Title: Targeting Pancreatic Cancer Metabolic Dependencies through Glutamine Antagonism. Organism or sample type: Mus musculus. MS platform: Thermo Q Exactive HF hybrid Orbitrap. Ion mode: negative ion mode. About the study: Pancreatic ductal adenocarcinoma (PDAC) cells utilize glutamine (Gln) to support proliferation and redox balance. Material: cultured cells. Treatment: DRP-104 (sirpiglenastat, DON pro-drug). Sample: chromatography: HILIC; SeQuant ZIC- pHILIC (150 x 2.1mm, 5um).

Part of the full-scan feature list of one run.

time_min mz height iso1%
12.55 143.045 5.0e4 -
12.55 391.160 3.8e4 -
12.55 697.044 3.8e4 -
12.55 157.122 3.7e4 -
12.55 620.126 3.6e4 -
12.55 223.045 2.9e4 -
12.57 214.832 1.0e5 -
12.57 493.025 9.5e4 8
12.57 121.875 6.3e4 -
12.57 121.853 5.5e4 -
12.57 78.012 5.2e4 -
12.57 322.044 4.9e4 -
12.57 121.898 4.8e4 -
12.57 167.057 3.4e4 -
12.59 121.854 4.0e4 -
12.59 543.007 3.7e4 -
12.59 78.000 3.4e4 -
12.62 96.986 7.7e4 -
12.62 121.876 4.5e4 -
12.62 172.024 4.5e4 -
12.62 364.022 4.3e4 -
12.62 613.138 4.1e4 -
12.62 77.990 3.6e4 -
12.62 169.097 3.1e4 -
12.62 78.014 2.7e4 -
12.64 190.017 2.0e5 -
12.64 194.024 1.8e5 -
12.64 94.996 1.1e5 -
12.64 71.053 8.1e4 -
12.64 312.947 7.8e4 -
12.64 360.015 4.7e4 -
12.64 78.011 4.2e4 -
12.64 68.049 4.0e4 -
12.66 338.988 1.6e5 9
12.66 618.084 3.7e4 17
12.66 476.073 3.0e4 -
12.68 73.028 6.3e4 -
12.68 121.874 4.8e4 -
12.68 363.097 3.6e4 -
12.68 165.978 2.7e4 -
12.70 75.008 5.0e4 -
12.70 251.003 3.7e4 -
12.70 402.922 3.1e4 -
12.70 436.156 3.1e4 -
12.72 80.964 1.4e5 -
12.72 96.952 6.1e4 -
12.72 78.966 3.2e4 -
12.75 274.104 1.1e5 10
12.75 253.049 6.7e4 -
12.75 78.945 2.8e4 -
12.75 157.122 2.8e4 -
12.75 185.082 2.7e4 -
12.77 77.987 3.1e4 -
12.79 347.039 1.4e5 9
12.79 76.981 3.6e4 -
12.79 161.045 3.2e4 -
12.79 134.046 3.0e4 -
12.79 121.873 2.8e4 -
12.79 78.011 2.8e4 -
12.79 165.979 2.7e4 -
12.81 172.998 3.7e4 -
12.81 129.012 3.0e4 -
12.83 280.103 1.7e5 7
12.83 210.931 3.1e4 -
12.83 185.056 2.8e4 -
12.83 167.057 2.7e4 -
12.85 94.996 1.3e5 -
12.85 171.041 3.8e4 -
12.85 121.875 3.4e4 -
12.85 134.972 3.1e4 -
12.85 78.011 2.9e4 -
12.88 94.996 1.3e5 -
12.88 96.976 1.3e5 -
12.88 172.998 5.0e4 -
12.88 154.061 4.1e4 -
12.88 185.056 2.9e4 -
12.90 260.088 1.2e5 -
12.90 163.073 9.3e4 -
12.92 173.957 1.5e5 8
12.92 306.988 6.4e4 -
12.92 128.035 6.4e4 -
12.92 155.946 3.2e4 -
12.92 384.965 2.8e4 -
12.94 270.967 9.2e4 -
12.94 208.934 8.0e4 -
12.94 77.968 4.3e4 -
12.97 292.891 3.3e4 -
12.97 156.943 2.7e4 -
12.99 76.957 3.4e4 -
13.01 162.959 6.2e4 -
13.01 194.939 4.7e4 -
13.01 155.946 3.7e4 -
13.03 174.954 9.3e4 -
13.03 169.097 5.3e4 -
13.03 193.035 4.7e4 -
13.03 134.972 3.4e4 -
13.03 206.046 3.0e4 -
13.03 175.024 2.8e4 -
13.05 94.962 1.2e5 -
13.05 196.866 4.8e4 -
